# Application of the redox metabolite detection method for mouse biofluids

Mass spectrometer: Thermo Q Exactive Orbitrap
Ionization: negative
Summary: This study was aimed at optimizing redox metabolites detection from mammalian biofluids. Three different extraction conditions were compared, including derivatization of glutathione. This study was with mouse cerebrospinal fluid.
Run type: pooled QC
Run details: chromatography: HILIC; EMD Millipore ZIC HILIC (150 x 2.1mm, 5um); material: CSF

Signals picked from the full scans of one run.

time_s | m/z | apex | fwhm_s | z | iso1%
355 | 121.031 | 3.3e5 | 14 | - | -
358 | 143.108 | 7.5e5 | 65 | - | -
358 | 94.984 | 7.1e5 | 5 | - | -
359 | 394.969 | 4.8e6 | 3 | 1 | 16
359 | 257.984 | 1.0e6 | 24 | 1 | 13
359 | 306.988 | 3.4e5 | 5 | 1 | 11
360 | 219.177 | 1.7e6 | 103 | - | -
360 | 91.023 | 9.4e5 | 9 | - | -
360 | 135.972 | 9.1e5 | 24 | - | -
360 | 153.998 | 3.7e5 | 27 | - | -
361 | 89.025 | 3.3e5 | 20 | - | -
367 | 91.022 | 9.1e5 | 6 | - | -
372 | 129.020 | 8.3e5 | 23 | - | -
373 | 94.981 | 2.9e6 | 5 | - | -
373 | 187.026 | 1.0e6 | 15 | - | -
373 | 91.023 | 9.3e5 | 6 | - | -
373 | 124.992 | 4.8e5 | 18 | - | -
376 | 165.042 | 3.2e5 | 78 | - | -
378 | 94.981 | 2.7e6 | 6 | - | -
379 | 394.968 | 2.9e6 | 5 | 1 | 16
379 | 254.017 | 7.6e5 | 27 | - | -
382 | 91.024 | 8.9e5 | 5 | - | -
385 | 115.078 | 3.8e5 | 14 | - | -
387 | 135.973 | 9.7e5 | 15 | 1 | 2
387 | 129.022 | 8.7e5 | 14 | - | -
387 | 94.984 | 5.2e5 | 8 | - | -
388 | 394.971 | 2.7e6 | 3 | 1 | 16
388 | 121.032 | 3.5e5 | 21 | - | -
390 | 94.982 | 2.7e6 | 12 | - | -
393 | 219.179 | 1.8e6 | 15 | - | -
393 | 191.023 | 8.2e5 | 17 | - | -
393 | 143.111 | 7.5e5 | 21 | - | -
393 | 157.127 | 7.1e5 | 21 | - | -
393 | 171.142 | 3.4e5 | 17 | - | -
393 | 165.044 | 3.3e5 | 17 | - | -
393 | 135.033 | 3.1e5 | 21 | - | -
394 | 394.974 | 1.4e7 | 3 | 1 | 15
394 | 257.987 | 1.8e6 | 3 | 1 | 12
394 | 129.022 | 9.9e5 | 9 | - | -
394 | 306.992 | 9.5e5 | 3 | 1 | 11
394 | 154.000 | 8.2e5 | 6 | - | -
394 | 197.990 | 6.2e5 | 15 | - | -
394 | 325.190 | 4.4e5 | 18 | 1 | 20
394 | 311.174 | 4.1e5 | 15 | 1 | 17
394 | 426.947 | 3.3e5 | 3 | - | -
399 | 227.209 | 3.8e5 | 29 | - | -
400 | 394.981 | 6.8e6 | 3 | 1 | 16
400 | 257.991 | 6.1e5 | 3 | 1 | 13
400 | 306.997 | 4.7e5 | 3 | 1 | 11
400 | 94.984 | 2.6e6 | 6 | - | -
400 | 255.242 | 1.2e6 | 29 | 1 | 18
400 | 281.258 | 7.4e5 | 29 | - | -
400 | 254.025 | 4.1e5 | 12 | 1 | 7
400 | 325.195 | 3.9e5 | 29 | 1 | 18
405 | 115.081 | 3.8e5 | 11 | - | -
405 | 121.034 | 3.3e5 | 12 | - | -
406 | 394.982 | 1.0e7 | 3 | 1 | 16
406 | 94.984 | 2.7e6 | 8 | - | -
406 | 257.992 | 1.3e6 | 3 | 1 | 13
406 | 135.976 | 1.1e6 | 12 | - | -
406 | 154.003 | 7.0e5 | 6 | - | -
406 | 306.998 | 7.0e5 | 3 | 1 | 11
406 | 197.994 | 5.9e5 | 11 | 1 | 7
409 | 91.025 | 9.6e5 | 12 | - | -
415 | 257.989 | 2.2e6 | 5 | 1 | 22
415 | 394.976 | 3.9e7 | 3 | 1 | 16
415 | 257.988 | 4.1e6 | 5 | 1 | 12
415 | 306.994 | 2.9e6 | 3 | 1 | 11
415 | 154.001 | 2.3e6 | 6 | - | -
415 | 135.975 | 1.3e6 | 5 | - | -
415 | 197.992 | 8.0e5 | 5 | - | -
415 | 426.949 | 6.9e5 | 3 | 1 | 18
415 | 169.996 | 5.9e5 | 6 | 1 | 3
415 | 138.990 | 5.3e5 | 6 | - | -
415 | 152.993 | 4.6e5 | 6 | - | -
415 | 229.993 | 3.6e5 | 3 | - | -
415 | 311.179 | 3.6e5 | 29 | 1 | 17
415 | 416.959 | 3.3e5 | 3 | 1 | 24
418 | 129.023 | 4.1e5 | 11 | - | -
420 | 199.176 | 3.9e5 | 14 | - | -
420 | 115.079 | 3.6e5 | 11 | - | -
420 | 171.144 | 3.3e5 | 11 | 1 | 11
421 | 94.983 | 2.9e6 | 8 | - | -
421 | 219.182 | 1.7e6 | 14 | - | -
421 | 91.024 | 9.8e5 | 8 | - | -
421 | 135.974 | 8.8e5 | 8 | - | -
421 | 143.111 | 7.5e5 | 11 | - | -
421 | 165.045 | 3.2e5 | 8 | 1 | 4
424 | 394.976 | 5.1e6 | 5 | 1 | 15
424 | 257.988 | 5.6e5 | 5 | 1 | 15
424 | 306.994 | 3.7e5 | 6 | 1 | 11
424 | 197.992 | 5.5e5 | 8 | - | -
426 | 94.984 | 2.6e6 | 5 | - | -
427 | 257.982 | 3.2e5 | 2 | - | -
429 | 94.981 | 2.7e6 | 8 | - | -
429 | 157.125 | 6.7e5 | 12 | - | -
429 | 115.077 | 3.6e5 | 8 | - | -
430 | 91.023 | 8.4e5 | 5 | - | -
430 | 105.020 | 8.0e5 | 12 | - | -
432 | 394.968 | 3.2e6 | 5 | 1 | 14
432 | 135.972 | 9.1e5 | 15 | - | -
435 | 91.023 | 8.9e5 | 8 | 1 | 3
435 | 143.109 | 6.8e5 | 15 | - | -
435 | 115.077 | 3.5e5 | 6 | - | -
435 | 227.203 | 3.3e5 | 188 | - | -
439 | 255.234 | 1.0e6 | 166 | - | -
440 | 394.969 | 8.4e6 | 3 | 1 | 15
440 | 257.984 | 7.6e5 | 3 | 1 | 13
440 | 281.250 | 6.1e5 | 113 | 1 | 20
440 | 306.988 | 5.6e5 | 3 | 1 | 12
440 | 325.186 | 3.3e5 | 49 | 1 | 23
441 | 115.077 | 3.4e5 | 5 | - | -
441 | 171.140 | 3.2e5 | 47 | - | -
454 | 394.967 | 2.9e6 | 3 | - | -
456 | 94.981 | 2.7e6 | 8 | - | -
456 | 143.108 | 7.1e5 | 26 | - | -
456 | 135.030 | 4.8e5 | 14 | - | -
458 | 157.124 | 6.6e5 | 33 | - | -
462 | 394.966 | 4.2e6 | 3 | 1 | 14
462 | 306.986 | 3.2e5 | 3 | 1 | 11
468 | 394.966 | 7.4e7 | 3 | 1 | 17
468 | 257.981 | 6.9e6 | 3 | 1 | 13
468 | 306.985 | 6.3e6 | 3 | 1 | 12
468 | 153.997 | 4.5e6 | 6 | - | -
468 | 169.992 | 9.3e5 | 6 | - | -
468 | 426.937 | 7.7e5 | 3 | - | -
468 | 152.989 | 6.7e5 | 6 | - | -
468 | 229.987 | 6.2e5 | 6 | - | -
468 | 260.993 | 5.2e5 | 3 | - | -
468 | 416.947 | 4.5e5 | 3 | - | -
470 | 103.004 | 4.1e5 | 6 | - | -
471 | 226.997 | 1.5e6 | 24 | 1 | 7
471 | 173.010 | 4.5e5 | 38 | - | -
473 | 163.026 | 1.4e6 | 23 | 1 | 7
474 | 91.023 | 8.9e5 | 8 | - | -
475 | 394.969 | 1.6e7 | 3 | 1 | 17
475 | 306.988 | 1.1e6 | 3 | 1 | 12
475 | 257.984 | 7.2e5 | 3 | 1 | 14
480 | 394.968 | 3.9e7 | 3 | 1 | 16
480 | 306.988 | 3.0e6 | 3 | 1 | 12
480 | 94.981 | 2.6e6 | 14 | - | -
480 | 257.983 | 2.6e6 | 3 | 1 | 15
480 | 153.998 | 2.3e6 | 6 | 1 | 7
480 | 135.972 | 1.5e6 | 56 | - | -
480 | 426.940 | 5.3e5 | 3 | 1 | 17
480 | 169.993 | 4.3e5 | 6 | - | -
480 | 152.990 | 3.9e5 | 6 | - | -
480 | 86.000 | 3.5e5 | 42 | - | -
480 | 416.950 | 3.2e5 | 3 | - | -
482 | 135.031 | 1.4e7 | 17 | 1 | 5
483 | 279.054 | 1.0e6 | 12 | 1 | 10
483 | 192.989 | 3.4e5 | 18 | - | -
484 | 293.050 | 5.1e5 | 14 | 1 | 13
485 | 157.124 | 6.6e5 | 62 | - | -
486 | 129.020 | 4.0e5 | 53 | - | -
488 | 145.015 | 3.2e6 | 20 | 1 | 5
492 | 94.981 | 2.6e6 | 12 | - | -
492 | 121.030 | 3.4e5 | 21 | - | -
495 | 394.967 | 1.0e7 | 3 | 1 | 17
495 | 306.986 | 6.6e5 | 3 | 1 | 12
495 | 257.982 | 4.1e5 | 3 | 1 | 13
498 | 91.023 | 9.2e5 | 15 | - | -
498 | 115.077 | 3.5e5 | 15 | - | -
501 | 394.967 | 3.3e6 | 3 | 1 | 15
503 | 174.042 | 4.4e5 | 23 | 1 | 8
507 | 394.968 | 1.6e7 | 3 | 1 | 15
507 | 306.987 | 1.2e6 | 3 | 1 | 10
507 | 153.998 | 1.1e6 | 6 | - | -
507 | 257.983 | 1.0e6 | 3 | 1 | 12
515 | 394.967 | 7.3e6 | 3 | 1 | 15
515 | 306.986 | 4.8e5 | 3 | 1 | 13
515 | 257.982 | 4.1e5 | 3 | 1 | 12
515 | 121.030 | 3.2e5 | 9 | - | -
518 | 94.981 | 2.5e6 | 24 | - | -
521 | 165.041 | 6.5e5 | 30 | 1 | 6
522 | 394.967 | 1.7e7 | 3 | 1 | 17
522 | 135.972 | 1.3e6 | 30 | - | -
522 | 306.987 | 1.3e6 | 3 | 1 | 13
522 | 153.997 | 1.2e6 | 6 | - | -
522 | 257.983 | 9.3e5 | 3 | 1 | 11
522 | 135.030 | 6.9e5 | 15 | - | -
524 | 254.016 | 7.4e5 | 29 | - | -
524 | 115.004 | 3.8e5 | 6 | - | -
528 | 91.022 | 9.1e5 | 8 | 1 | 2
530 | 115.077 | 3.8e5 | 72 | - | -
531 | 394.966 | 1.6e7 | 3 | 1 | 16
531 | 135.971 | 1.2e6 | 18 | - | -
531 | 306.986 | 1.1e6 | 3 | 1 | 12
531 | 153.997 | 9.1e5 | 6 | - | -
531 | 257.982 | 6.0e5 | 3 | 1 | 10
534 | 94.981 | 2.8e6 | 14 | - | -
534 | 175.018 | 9.7e5 | 6 | - | -
534 | 91.022 | 9.2e5 | 15 | - | -
536 | 143.108 | 7.8e5 | 24 | - | -
537 | 394.966 | 1.4e7 | 3 | 1 | 15
537 | 87.009 | 9.8e5 | 13 | - | -
537 | 306.986 | 8.4e5 | 3 | 1 | 14
537 | 257.982 | 4.9e5 | 3 | - | -
537 | 171.140 | 3.1e5 | 289 | - | -
539 | 372.032 | 5.2e5 | 22 | - | -
